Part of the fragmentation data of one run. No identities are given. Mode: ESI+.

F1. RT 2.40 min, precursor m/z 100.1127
53.0424 <0.05>
55.0573 <1.00>
83.0877 <0.83>
100.1138 <0.70>

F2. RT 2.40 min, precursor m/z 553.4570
59.0627 <0.29>
59.0749 <0.06>
195.0397 <0.07>
359.2043 <0.03>
379.2349 <0.06>
456.1472 <0.02>
493.2120 <0.03>
495.2216 <0.02>
511.0703 <0.03>
511.2043 <0.07>
512.2466 <0.05>
553.4650 <1.00>

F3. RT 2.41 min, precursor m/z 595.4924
279.2327 <0.12>
391.3575 <0.19>
401.1904 <0.34>
405.3709 <0.07>
435.3513 <0.19>
535.1791 <0.11>
535.3627 <0.07>
541.4685 <0.06>
542.4645 <0.06>
559.4711 <0.53>
560.4733 <0.36>
577.4794 <1.00>
578.4896 <0.14>
595.4883 <0.61>

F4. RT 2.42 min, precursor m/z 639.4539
361.2320 <0.06>
433.1588 <0.07>
445.2741 <0.06>
445.3424 <0.04>
487.2889 <0.05>
524.3710 <0.65>
535.2173 <0.03>
553.2577 <0.07>
561.3655 <0.03>
568.4364 <0.03>
579.3610 <0.06>
619.4814 <0.04>
622.3033 <0.12>
639.4514 <1.00>

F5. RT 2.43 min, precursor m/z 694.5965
83.0864 <0.03>
100.1126 <0.15>
184.0723 <0.07>
217.0210 <0.03>
475.3513 <0.02>
500.3889 <0.03>
546.3530 <0.02>
579.5315 <0.84>
634.4213 <0.13>
634.4467 <0.30>
636.4736 <0.04>
636.4938 <0.02>
694.5940 <1.00>

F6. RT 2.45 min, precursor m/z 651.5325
59.0635 <0.15>
184.0728 <0.46>
185.0785 <0.08>
217.0208 <0.02>
457.2711 <0.04>
457.3049 <0.04>
457.3263 <0.02>
457.4009 <0.03>
546.3404 <0.02>
562.3596 <0.03>
591.2935 <0.01>
593.4724 <0.04>
649.3561 <0.01>
651.5253 <1.00>

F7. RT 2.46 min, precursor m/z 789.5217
116.9679 <0.06>
195.0361 <1.00>
253.0932 <0.03>
401.1924 <0.16>
411.0526 <0.04>
524.3679 <0.03>
546.3546 <0.06>
547.3590 <0.04>
595.2090 <0.09>
595.4099 <0.05>
595.4416 <0.15>
729.3865 <0.03>
772.5903 <0.03>
789.5209 <0.68>

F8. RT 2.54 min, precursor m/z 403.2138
209.0770 <0.01>
305.2467 <0.01>
321.2092 <0.15>
339.2197 <0.03>
339.3185 <0.01>
341.1603 <0.01>
343.2038 <0.23>
345.2171 <0.01>
361.2075 <0.01>
385.2895 <0.01>
385.3398 <0.01>
386.2944 <0.01>
386.3023 <0.01>
403.2140 <1.00>

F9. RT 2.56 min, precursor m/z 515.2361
146.8744 <0.02>
148.8894 <0.04>
232.9828 <0.25>
247.1667 <0.02>
250.9933 <0.04>
265.1793 <0.03>
273.1798 <0.02>
319.2013 <0.02>
321.2092 <0.04>
434.4017 <0.01>
455.1583 <0.03>
498.4236 <0.03>
513.5912 <0.01>
515.2395 <1.00>

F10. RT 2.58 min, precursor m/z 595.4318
279.2329 <0.03>
316.1989 <0.03>
391.3549 <0.03>
401.1933 <0.15>
417.3394 <0.01>
421.3566 <0.01>
435.3476 <0.03>
475.2997 <0.01>
535.3568 <0.01>
559.4707 <0.11>
560.4725 <0.13>
577.4866 <0.15>
578.4760 <0.03>
595.4294 <1.00>

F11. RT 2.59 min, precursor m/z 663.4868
321.2103 <1.00>
322.2142 <0.03>
339.2205 <0.14>
380.2491 <0.03>
381.2373 <0.09>
495.2555 <0.03>
551.3212 <0.06>
603.4653 <0.85>
607.3842 <0.03>

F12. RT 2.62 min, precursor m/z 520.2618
147.0204 <0.13>
184.0734 <0.04>
239.1591 <0.02>
240.1628 <0.03>
304.2342 <0.02>
321.0277 <0.42>
377.0927 <1.00>
433.1534 <0.42>
485.3934 <0.03>
502.3438 <0.02>
503.2311 <0.93>
503.4091 <0.06>
520.2622 <0.23>

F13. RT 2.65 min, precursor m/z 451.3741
59.0632 <0.92>
81.0756 <0.18>
195.0302 <0.38>
195.0560 <0.28>
217.0149 <0.40>
251.0323 <0.32>
309.2210 <0.47>
390.9714 <1.00>
391.1964 <0.60>
391.2138 <0.87>
415.3516 <0.96>
416.3461 <0.69>
433.3583 <0.84>
434.2227 <0.14>

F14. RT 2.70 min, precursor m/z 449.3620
177.1282 <0.05>
195.0394 <0.12>
223.1211 <0.06>
255.0242 <0.06>
291.2326 <0.09>
315.2514 <0.05>
395.3444 <0.20>
403.3534 <0.13>
412.0211 <0.05>
413.3215 <0.19>
413.3463 <0.30>
414.3046 <0.05>
431.3537 <0.60>
449.3581 <1.00>

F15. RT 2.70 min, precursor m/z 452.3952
57.0746 <0.02>
85.1004 <0.02>
89.0613 <0.08>
133.0853 <0.09>
149.0279 <0.04>
177.1150 <0.06>
239.1493 <0.30>
285.2756 <0.02>
329.3148 <0.04>
417.3282 <0.04>
417.3689 <0.04>
435.3681 <1.00>
452.3922 <0.70>

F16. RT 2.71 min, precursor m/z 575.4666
232.9888 <0.06>
291.2230 <0.08>
403.3412 <0.09>
403.3641 <0.09>
461.3605 <0.15>
471.3474 <0.05>
515.2373 <0.51>
515.3472 <0.09>
515.3706 <0.10>
539.4612 <0.11>
557.4283 <0.07>
557.4550 <0.38>
557.4799 <0.17>
575.4680 <1.00>

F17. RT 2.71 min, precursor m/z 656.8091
395.0923 <0.02>
525.1827 <0.05>
526.1849 <0.05>
527.1847 <0.11>
581.2390 <0.23>
582.2444 <0.12>
583.2477 <0.43>
584.2501 <0.06>
637.3025 <0.56>
638.3066 <0.06>
639.3105 <1.00>
640.3092 <0.24>
654.3313 <0.05>
656.8088 <0.10>

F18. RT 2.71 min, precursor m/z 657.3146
525.1823 <0.02>
527.1816 <0.03>
528.1890 <0.06>
581.2444 <0.08>
582.2466 <0.07>
583.2478 <0.13>
584.2457 <0.36>
637.2966 <0.21>
638.3083 <0.16>
639.3114 <0.07>
640.3130 <1.00>
654.3293 <0.02>

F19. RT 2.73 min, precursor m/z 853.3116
217.0172 <0.25>
657.2068 <0.02>
659.2852 <0.60>
735.2691 <0.02>
853.3092 <1.00>

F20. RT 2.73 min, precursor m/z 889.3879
59.0636 <0.06>
195.0361 <0.26>
253.0876 <1.00>
659.2917 <0.02>
695.3533 <0.27>
889.3919 <0.23>

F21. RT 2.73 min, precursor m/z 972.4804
525.1772 <0.02>
581.2407 <0.18>
637.3045 <1.00>
638.3050 <0.03>
654.3311 <0.22>
972.4815 <0.12>

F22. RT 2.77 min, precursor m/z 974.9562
525.1827 <0.04>
581.2420 <0.19>
582.2481 <0.02>
637.3063 <1.00>
638.3052 <0.11>
639.3108 <0.06>
640.3111 <0.03>
654.3335 <0.13>
655.3305 <0.02>
659.2880 <0.81>
660.2897 <0.02>
966.4461 <0.03>
974.9592 <0.47>

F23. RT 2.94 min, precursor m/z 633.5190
59.0632 <0.29>
195.0356 <0.02>
337.2025 <0.02>
353.1970 <0.04>
353.2192 <0.03>
433.1659 <0.03>
513.3218 <0.02>
571.1738 <0.02>
571.3506 <0.02>
573.2869 <0.02>
573.3613 <0.02>
615.4412 <0.02>
616.1806 <0.02>
633.5145 <1.00>

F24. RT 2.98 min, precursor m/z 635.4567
59.0620 <0.04>
337.2089 <0.03>
354.0949 <0.01>
355.2151 <0.14>
373.2302 <0.03>
533.3583 <0.01>
575.4402 <0.01>
619.4730 <0.01>
633.4576 <0.01>
635.4552 <1.00>

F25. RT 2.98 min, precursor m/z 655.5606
59.0632 <0.07>
525.1861 <0.03>
526.1815 <0.09>
581.2455 <0.05>
582.2460 <0.35>
638.3047 <1.00>
655.5622 <0.59>

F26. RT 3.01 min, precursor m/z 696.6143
59.0628 <0.11>
100.1130 <0.20>
281.2486 <0.04>
355.2165 <0.10>
356.2165 <0.06>
356.2346 <0.05>
581.5309 <0.24>
636.3911 <0.09>
636.4301 <0.15>
636.4574 <0.53>
637.3220 <0.04>
658.4350 <0.04>
679.4715 <0.04>
696.6105 <1.00>

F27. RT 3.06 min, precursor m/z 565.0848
116.9678 <0.03>
195.0349 <0.28>
268.9527 <0.05>
310.9976 <0.07>
329.0091 <0.11>
353.0437 <0.04>
371.0541 <1.00>
565.0864 <0.11>

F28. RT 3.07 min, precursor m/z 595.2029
59.0621 <0.19>
279.2289 <0.04>
280.2322 <0.06>
391.3681 <0.06>
392.3607 <0.15>
401.1913 <0.11>
524.4557 <0.12>
542.4538 <0.07>
542.4733 <0.16>
559.4645 <0.06>
560.4730 <1.00>
577.4770 <0.09>
578.4849 <0.40>
595.1979 <0.62>

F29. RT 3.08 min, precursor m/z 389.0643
116.9682 <0.32>
134.9792 <0.04>
152.9911 <0.02>
195.0364 <1.00>
371.0561 <0.21>
389.0656 <0.06>

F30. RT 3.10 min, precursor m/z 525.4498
104.1078 <0.17>
124.9977 <0.14>
184.0740 <1.00>
185.0746 <0.38>
195.0375 <0.20>
331.2205 <0.16>
331.3309 <0.13>
465.2490 <0.47>
471.4052 <0.38>
489.4378 <0.12>
499.0449 <0.12>
507.3507 <0.46>
507.3814 <0.14>
525.4543 <0.60>

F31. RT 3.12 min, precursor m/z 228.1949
55.0564 <0.13>
67.0559 <0.21>
81.0713 <0.13>
83.0864 <0.08>
95.0882 <0.29>
109.1027 <0.17>
123.0798 <0.08>
141.0910 <0.07>
151.1517 <0.08>
159.0903 <0.17>
175.1512 <0.23>
193.1617 <0.25>
211.1716 <0.39>
228.1983 <1.00>

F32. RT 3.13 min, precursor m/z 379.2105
149.0260 <0.57>
214.9557 <1.00>
217.0180 <0.48>
256.9629 <0.20>
256.9849 <0.35>
257.0062 <0.29>
258.9426 <0.29>
258.9728 <0.55>
274.8984 <0.24>
279.1065 <0.18>
280.0941 <0.88>
318.9804 <0.58>
362.3108 <0.28>
379.2130 <0.63>

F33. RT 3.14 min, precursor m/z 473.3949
59.0623 <0.05>
88.0771 <0.79>
116.9660 <0.15>
195.0348 <1.00>
201.0487 <0.03>
237.0860 <0.41>
244.2075 <0.07>
279.0894 <0.57>
279.1071 <0.08>
293.0109 <0.08>
296.9887 <0.08>
473.3926 <0.73>

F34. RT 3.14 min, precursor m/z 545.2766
144.9445 <0.02>
165.0345 <0.11>
183.0427 <0.19>
229.0021 <0.42>
240.0799 <0.02>
272.0551 <0.03>
365.1366 <0.05>
379.1043 <0.18>
435.1731 <1.00>
527.4820 <0.04>

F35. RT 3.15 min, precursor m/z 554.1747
207.0323 <0.14>
223.0629 <0.29>
266.9984 <0.25>
281.0507 <0.24>
297.0850 <0.08>
299.0637 <0.03>
341.0186 <0.05>
355.0707 <0.73>
371.1026 <1.00>
445.1151 <0.04>
519.1371 <0.04>
537.1461 <0.08>
537.1781 <0.04>
554.1667 <0.23>

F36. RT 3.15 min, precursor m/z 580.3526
116.9705 <0.10>
134.9766 <0.02>
195.0370 <1.00>
562.4792 <0.23>
563.4247 <0.02>
563.4481 <0.09>
580.3566 <0.17>

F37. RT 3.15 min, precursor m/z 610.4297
59.0625 <0.09>
151.0776 <0.47>
279.2415 <0.12>
297.2414 <0.11>
355.0631 <0.11>
417.3775 <0.56>
482.3626 <0.08>
547.4620 <0.13>
547.4859 <0.09>
557.3782 <0.09>
557.4611 <0.17>
575.4644 <0.47>
593.4807 <0.56>
610.4252 <1.00>

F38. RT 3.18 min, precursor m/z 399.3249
59.0640 <0.09>
173.0940 <0.16>
175.1097 <0.04>
191.1059 <0.11>
199.0745 <0.13>
256.9653 <0.27>
279.0225 <0.05>
296.2952 <0.05>
299.1598 <0.19>
338.9689 <0.55>
339.9704 <0.03>
381.3161 <0.24>
382.3618 <0.05>
399.3228 <1.00>

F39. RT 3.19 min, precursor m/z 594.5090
279.2312 <0.04>
391.3581 <0.05>
405.3694 <0.08>
419.3892 <0.03>
435.3412 <0.02>
447.3382 <0.03>
449.3622 <0.02>
477.3981 <0.04>
523.4449 <0.07>
541.4584 <0.16>
559.4691 <1.00>
577.4811 <0.46>
594.5024 <0.12>

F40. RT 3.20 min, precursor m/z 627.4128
203.1476 <0.07>
217.0195 <0.12>
219.1737 <1.00>
433.3220 <0.05>
433.3442 <0.06>
433.3693 <0.13>
434.3945 <0.08>
491.2265 <0.04>
565.2070 <0.05>
567.3934 <0.04>
592.4830 <0.04>
609.4664 <0.06>
610.3986 <0.09>
627.4147 <0.83>

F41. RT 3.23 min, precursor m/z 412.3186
100.1139 <0.21>
107.0685 <0.04>
217.0168 <0.94>
218.0209 <1.00>
232.9798 <0.12>
250.9859 <0.03>
275.2592 <0.32>
293.0041 <0.23>
330.2504 <0.06>
352.0451 <0.13>
352.3057 <0.16>
395.2976 <0.17>
395.3775 <0.07>
412.3188 <0.16>

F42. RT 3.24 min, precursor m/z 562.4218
104.1061 <0.03>
124.9971 <0.02>
184.0709 <0.03>
217.0177 <0.65>
218.0197 <0.20>
309.2147 <0.02>
367.2789 <0.04>
368.1820 <0.01>
368.2576 <0.04>
368.2876 <0.04>
443.2845 <0.02>
502.2836 <0.04>
544.4633 <0.03>
562.4226 <1.00>

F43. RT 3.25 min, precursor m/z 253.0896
59.0631 <0.41>
88.9375 <0.03>
114.9521 <0.03>
116.9685 <0.71>
134.9787 <0.06>
152.9896 <0.03>
195.0361 <1.00>
253.0897 <0.12>

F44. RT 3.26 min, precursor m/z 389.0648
116.9681 <0.32>
134.9777 <0.04>
195.0364 <1.00>
329.0103 <0.03>
329.2437 <0.16>
371.0553 <0.23>
389.0651 <0.07>

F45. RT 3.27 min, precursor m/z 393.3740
97.0671 <0.07>
149.0214 <0.21>
199.1785 <0.06>
217.0189 <0.47>
279.1584 <0.05>
279.1718 <0.05>
293.1866 <0.06>
302.1789 <0.08>
306.9267 <0.13>
324.9351 <0.07>
352.3071 <0.73>
375.2585 <0.05>
376.2569 <1.00>
376.3050 <0.09>

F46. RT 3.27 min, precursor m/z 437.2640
59.0630 <1.00>
59.0710 <0.13>
98.9448 <0.04>
150.0232 <0.05>
195.0360 <0.24>
243.0933 <0.07>
256.9589 <0.28>
274.9738 <0.22>
316.9776 <0.15>
396.2482 <0.09>
419.3626 <0.58>

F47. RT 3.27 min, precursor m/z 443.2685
309.2119 <0.33>
323.2259 <1.00>
324.2340 <0.02>
327.2198 <0.04>
341.2372 <0.15>
383.2493 <0.25>
443.2654 <0.53>

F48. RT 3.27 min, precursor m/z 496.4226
89.0615 <0.11>
125.0040 <0.10>
133.0864 <0.19>
177.1229 <0.14>
184.0757 <0.55>
283.1778 <0.53>
283.1971 <0.09>
302.0807 <0.14>
443.3683 <0.16>
443.3927 <0.38>
461.3997 <0.36>
479.3928 <0.28>
479.4755 <0.14>
496.4209 <1.00>

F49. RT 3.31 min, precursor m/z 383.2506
323.2255 <1.00>
341.2354 <0.11>

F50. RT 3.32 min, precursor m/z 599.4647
203.1423 <0.01>
204.1509 <0.01>
219.1745 <0.31>
220.1777 <0.34>
221.1801 <0.14>
314.9843 <0.02>
528.4958 <0.01>
539.2362 <0.06>
539.2941 <0.01>
546.4917 <0.05>
564.4991 <0.02>
582.3760 <0.05>
597.5321 <0.01>
599.4619 <1.00>

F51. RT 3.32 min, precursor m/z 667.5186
88.0763 <0.02>
309.2100 <0.25>
323.2252 <0.48>
324.2490 <0.01>
327.2208 <0.05>
341.2368 <0.09>
382.2640 <0.02>
383.2483 <0.07>
473.3476 <0.03>
607.4247 <0.02>
607.4939 <0.30>
607.5182 <0.06>
625.5159 <0.04>
667.5171 <1.00>

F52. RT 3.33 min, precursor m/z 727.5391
309.2093 <0.11>
323.2255 <0.13>
327.2235 <0.03>
341.2355 <0.03>
383.2486 <0.07>
443.2662 <0.21>
607.4969 <0.16>
667.5137 <1.00>
727.5468 <0.07>

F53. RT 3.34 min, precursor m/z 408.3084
81.0203 <0.19>
136.0721 <0.06>
149.0239 <0.12>
164.1065 <0.09>
178.1211 <0.12>
192.1402 <0.08>
206.1544 <0.09>
220.1698 <0.07>
221.1749 <0.81>
249.1719 <0.06>
250.1770 <1.00>
266.1733 <0.31>
362.2995 <0.22>
408.3091 <0.58>

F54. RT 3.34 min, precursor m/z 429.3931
59.0642 <0.25>
69.0723 <0.07>
83.0864 <0.05>
195.0373 <0.48>
207.1858 <0.04>
263.2388 <0.05>
281.2434 <0.20>
369.2812 <0.17>
371.0548 <1.00>
383.3330 <0.55>
394.3511 <0.18>
394.3693 <0.38>
411.3061 <0.06>
429.3887 <0.25>

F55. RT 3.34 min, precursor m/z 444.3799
59.0634 <0.84>
100.1125 <0.03>
250.1742 <0.02>
309.2074 <0.02>
310.2130 <0.04>
323.2164 <0.02>
323.2350 <0.04>
324.2296 <0.21>
384.2528 <0.07>
384.2796 <0.03>
444.3761 <1.00>

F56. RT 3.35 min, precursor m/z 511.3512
59.0611 <0.30>
104.1066 <0.03>
184.0757 <0.07>
195.0399 <0.11>
232.9754 <0.04>
317.2087 <0.10>
390.9743 <1.00>
408.9752 <0.11>
450.9782 <0.43>
451.3154 <0.06>
455.1394 <0.17>

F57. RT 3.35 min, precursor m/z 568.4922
265.2146 <0.14>
279.2315 <0.16>
389.3336 <0.05>
433.3662 <0.06>
479.4203 <0.05>
487.4427 <0.08>
487.4597 <0.05>
497.4278 <0.17>
497.4532 <0.05>
510.3614 <0.08>
515.4466 <0.26>
533.4531 <1.00>
551.4686 <0.51>
568.4845 <0.20>

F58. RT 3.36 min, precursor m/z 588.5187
119.0897 <0.06>
149.1251 <0.05>
161.1355 <0.05>
195.0396 <0.07>
245.2267 <0.18>
263.2369 <0.26>
281.2486 <1.00>
299.2552 <0.26>
424.2303 <0.04>
535.4784 <0.05>
553.4875 <0.15>
571.2958 <0.04>
571.4907 <0.50>
588.5261 <0.39>

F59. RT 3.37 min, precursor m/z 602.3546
81.0193 <0.03>
192.1372 <0.03>
217.0177 <0.31>
219.1736 <0.04>
220.1625 <0.04>
221.1747 <0.23>
222.1832 <0.06>
250.1770 <0.25>
266.1713 <0.10>
362.2988 <0.10>
408.3099 <0.36>
481.2026 <0.04>
482.2137 <0.12>
602.3491 <1.00>

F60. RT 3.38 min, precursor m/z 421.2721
112.9987 <0.25>
169.0250 <0.95>
198.9635 <0.05>
214.9561 <0.15>
227.0508 <0.07>
240.9866 <0.10>
256.9651 <0.18>
257.0013 <0.46>
275.0128 <0.09>
300.9987 <0.08>
319.0036 <0.11>
338.9737 <0.19>
376.2667 <0.22>
421.2721 <1.00>

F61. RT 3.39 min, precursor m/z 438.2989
112.9992 <0.13>
169.0265 <0.71>
239.1492 <0.06>
253.2494 <0.02>
421.2695 <1.00>
421.3593 <0.03>
438.3016 <0.10>

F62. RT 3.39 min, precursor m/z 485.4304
83.0838 <0.03>
100.1130 <0.67>
195.0338 <0.04>
323.2296 <0.04>
324.2314 <0.10>
326.2857 <0.04>
326.2933 <0.09>
342.2317 <0.04>
384.2463 <0.03>
427.0172 <0.03>
432.3723 <0.07>
439.2947 <0.02>
444.2671 <0.10>
485.4309 <1.00>

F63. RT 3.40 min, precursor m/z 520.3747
83.0840 <0.03>
100.1140 <0.24>
184.0764 <0.10>
347.3471 <0.04>
457.4244 <0.11>
460.2428 <0.04>
467.3770 <0.08>
467.3963 <0.07>
485.4074 <0.10>
502.4476 <0.05>
503.3209 <0.09>
503.3813 <0.04>
503.4151 <0.23>
520.3682 <1.00>

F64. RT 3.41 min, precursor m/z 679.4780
100.1136 <0.05>
184.0739 <0.17>
185.0712 <0.01>
185.0783 <0.02>
443.2578 <0.02>
485.3140 <0.01>
575.1639 <0.01>
601.4677 <0.02>
617.4273 <0.01>
619.4413 <0.06>
619.4725 <0.04>
619.8801 <0.01>
643.4518 <0.01>
679.4765 <1.00>

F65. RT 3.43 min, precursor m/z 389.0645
116.9680 <0.28>
134.9771 <0.04>
195.0361 <1.00>
371.0540 <0.23>
389.0635 <0.08>

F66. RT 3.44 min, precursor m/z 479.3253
59.0627 <0.51>
100.1143 <0.02>
116.9649 <0.01>
195.0376 <0.13>
196.0361 <0.02>
311.3133 <0.02>
314.9854 <0.16>
315.0096 <0.02>
330.9597 <0.02>
332.9835 <0.04>
358.9688 <0.03>
461.3946 <0.14>
473.3042 <0.03>
479.3237 <1.00>

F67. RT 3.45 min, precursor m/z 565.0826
116.9689 <0.03>
195.0353 <0.26>
268.9494 <0.04>
310.9947 <0.06>
329.0079 <0.16>
353.0428 <0.03>
371.0536 <1.00>
565.0799 <0.12>

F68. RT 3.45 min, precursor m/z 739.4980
219.1790 <0.73>
521.3209 <0.72>
545.3621 <0.40>
545.4218 <0.81>
637.3271 <0.71>
637.3448 <0.36>
638.3295 <0.80>
638.3562 <0.36>
639.3557 <0.51>
640.3738 <1.00>
677.3337 <0.37>
677.3499 <0.67>
679.2713 <0.92>
679.4257 <0.60>

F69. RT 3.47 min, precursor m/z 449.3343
59.0624 <1.00>
116.9654 <0.16>
195.0361 <0.33>
238.9514 <0.10>
244.8251 <0.07>
255.0007 <0.08>
266.9998 <0.22>
292.9817 <0.06>
352.9303 <0.07>
367.2752 <0.09>
367.2982 <0.07>
386.9920 <0.07>
404.9476 <0.08>
431.0181 <0.07>

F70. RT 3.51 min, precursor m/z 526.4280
89.0626 <0.05>
133.0855 <0.08>
177.1080 <0.07>
327.2059 <0.27>
327.2322 <0.06>
526.4228 <1.00>

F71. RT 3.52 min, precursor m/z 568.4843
89.0622 <0.06>
133.0877 <0.09>
265.2147 <0.10>
279.2286 <0.12>
279.2544 <0.07>
433.3762 <0.09>
469.4413 <0.05>
487.4409 <0.23>
497.4354 <0.40>
505.4707 <0.05>
515.4405 <0.44>
533.4600 <1.00>
551.4550 <0.59>
568.4780 <0.74>

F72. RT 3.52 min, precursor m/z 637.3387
59.0621 <0.01>
165.0312 <0.03>
173.0334 <0.01>
233.0025 <0.01>
297.1196 <0.03>
353.1875 <0.12>
393.0832 <0.01>
525.1911 <0.05>
526.0254 <0.02>
579.4338 <0.02>
581.2380 <0.05>
581.2753 <0.16>
628.9698 <0.03>
637.3386 <1.00>

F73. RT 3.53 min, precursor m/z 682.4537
59.0623 <0.12>
195.0454 <0.02>
553.3334 <0.12>
581.2662 <0.07>
608.2699 <0.04>
620.2726 <0.02>
622.3270 <0.04>
622.4739 <0.04>
637.3416 <0.26>
665.3049 <0.05>
665.4004 <0.03>
665.4212 <0.05>
665.4615 <0.18>
682.4556 <1.00>

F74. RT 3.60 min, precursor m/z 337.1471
59.0630 <0.26>
143.1157 <0.05>
174.9178 <0.06>
195.0374 <0.09>
201.0438 <0.21>
201.0656 <0.05>
216.9485 <0.13>
216.9655 <0.15>
238.0847 <0.03>
277.0156 <0.05>
277.0367 <0.06>
279.0938 <1.00>
320.1211 <0.05>
337.1494 <0.37>

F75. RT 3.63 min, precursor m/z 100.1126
53.0414 <0.05>
55.0570 <1.00>
59.0647 <0.02>
83.0876 <0.75>
100.1144 <0.54>

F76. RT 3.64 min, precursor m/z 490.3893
100.1143 <0.62>
116.9658 <0.04>
195.0267 <0.37>
237.0802 <0.08>
238.0881 <0.49>
490.3863 <1.00>

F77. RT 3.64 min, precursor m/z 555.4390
59.0634 <0.27>
223.0547 <0.05>
282.0445 <0.17>
335.2702 <0.12>
355.0565 <0.06>
355.0792 <0.20>
356.0673 <0.29>
371.0831 <0.13>
371.1141 <0.19>
372.0871 <0.11>
372.1056 <0.14>
372.1250 <0.13>
390.9688 <0.07>
555.4362 <1.00>

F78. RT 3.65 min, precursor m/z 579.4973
69.0700 <0.06>
109.1029 <0.07>
195.0448 <0.13>
401.3338 <0.34>
419.3783 <0.19>
450.3896 <0.14>
525.4551 <0.05>
543.4608 <0.21>
543.4861 <0.26>
561.4593 <0.16>
561.4833 <0.53>
561.5106 <0.82>
579.4934 <1.00>

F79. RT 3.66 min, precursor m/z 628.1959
223.0596 <0.23>
267.0009 <0.22>
281.0514 <0.17>
297.0829 <0.14>
341.0127 <0.15>
355.0713 <0.85>
371.1039 <1.00>
415.2657 <0.11>
429.0836 <0.07>
429.1107 <0.12>
445.1148 <0.09>
593.1647 <0.15>
610.4999 <0.08>
611.4547 <0.10>

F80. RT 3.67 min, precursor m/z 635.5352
59.0629 <0.20>
165.0901 <0.02>
355.2188 <0.02>
373.2176 <0.02>
373.2339 <0.02>
383.3088 <0.07>
428.4223 <0.01>
513.3342 <0.02>
572.3845 <0.01>
575.3732 <0.01>
581.5255 <0.02>
599.3885 <0.12>
600.4776 <0.04>
635.5323 <1.00>

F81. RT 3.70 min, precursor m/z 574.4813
135.1193 <0.03>
195.0396 <0.04>
277.2208 <0.22>
279.2347 <0.16>
317.2571 <0.03>
451.3570 <0.04>
455.3476 <0.04>
473.3596 <0.11>
487.3859 <0.04>
521.4263 <0.06>
539.4096 <0.05>
539.4572 <0.12>
557.4552 <0.97>
574.4761 <1.00>

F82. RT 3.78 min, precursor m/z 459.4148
59.0615 <0.63>
59.0699 <0.12>
100.1107 <0.18>
195.0338 <0.11>
232.9858 <0.16>
256.9706 <1.00>
265.1441 <0.30>
324.2337 <0.33>
337.2605 <0.10>
338.9644 <0.33>
355.1125 <0.10>
371.1661 <0.15>
442.3051 <0.11>
459.4177 <0.69>

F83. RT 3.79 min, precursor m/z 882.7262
73.0650 <0.04>
145.1211 <0.12>
184.0726 <0.04>
217.1790 <0.06>
289.2381 <0.05>
361.2879 <0.02>
433.3382 <0.02>
433.3628 <0.03>
505.4189 <0.10>
577.4531 <0.03>
649.5386 <0.01>
865.6821 <0.01>
865.7166 <0.06>
882.7169 <1.00>

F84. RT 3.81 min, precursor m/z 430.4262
95.0886 <0.05>
137.1373 <0.05>
167.1413 <0.06>
251.2403 <0.05>
261.2674 <0.05>
279.2648 <0.06>
293.2913 <0.08>
359.3646 <0.17>
359.3822 <0.05>
372.0540 <0.08>
377.3816 <0.51>
384.3306 <0.09>
395.3885 <1.00>
413.3706 <0.07>

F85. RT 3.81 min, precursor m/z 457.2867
59.0630 <0.08>
289.1104 <0.11>
293.0085 <0.19>
314.9861 <0.35>
323.2230 <0.44>
323.2448 <0.07>
337.2416 <0.49>
341.2382 <0.11>
345.1552 <0.27>
396.9802 <0.16>
396.9963 <0.25>
401.2180 <0.86>
440.2574 <0.12>
457.2914 <1.00>

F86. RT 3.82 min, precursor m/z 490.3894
55.0606 <0.09>
100.1121 <1.00>
149.0307 <0.12>
196.0378 <0.09>
238.0759 <0.14>
285.2338 <0.03>

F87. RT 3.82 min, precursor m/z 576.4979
151.1444 <0.04>
161.1351 <0.03>
243.2062 <0.03>
249.1876 <0.02>
279.2308 <0.37>
291.2185 <0.03>
305.2417 <0.03>
417.3430 <0.05>
475.3654 <0.05>
479.3997 <0.04>
489.4006 <0.04>
523.4466 <0.09>
541.4586 <0.10>
559.4715 <1.00>

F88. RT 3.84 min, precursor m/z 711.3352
59.0630 <0.12>
100.1085 <0.04>
426.3141 <0.04>
427.3112 <0.02>
537.0220 <0.01>
537.9741 <0.01>
538.0363 <0.01>
591.3630 <0.04>
650.9810 <0.04>
711.3323 <1.00>

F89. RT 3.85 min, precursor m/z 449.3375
59.0627 <1.00>
83.0593 <0.02>
195.0385 <0.14>
282.9424 <0.02>
389.3343 <0.04>
404.9529 <0.03>
432.3007 <0.06>
449.3367 <0.68>

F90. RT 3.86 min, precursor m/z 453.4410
59.0624 <0.74>
195.0328 <0.20>
217.0195 <0.45>
239.1546 <0.39>
240.1531 <0.36>
259.0653 <1.00>
349.3123 <0.09>
350.3248 <0.26>
418.3246 <0.19>
418.3679 <0.09>
418.3867 <0.14>
435.3947 <0.14>
436.2034 <0.19>
436.3875 <0.66>

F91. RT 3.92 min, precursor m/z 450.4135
59.0623 <0.26>
89.0604 <0.09>
133.0862 <0.05>
151.0961 <0.17>
266.9995 <0.05>
329.3055 <0.06>
341.0572 <0.13>
347.3166 <1.00>
415.3584 <0.23>
433.1545 <0.11>
433.2085 <0.10>
433.3203 <0.05>
433.3852 <0.37>
450.4126 <0.40>

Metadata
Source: Homo sapiens
Material: blood plasma
Time: about 3 weeks, before tenth ECT
Clinical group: treatment-resistant depression
Method: QTOF positive mode
Treatment: electroconvulsive therapy
Study: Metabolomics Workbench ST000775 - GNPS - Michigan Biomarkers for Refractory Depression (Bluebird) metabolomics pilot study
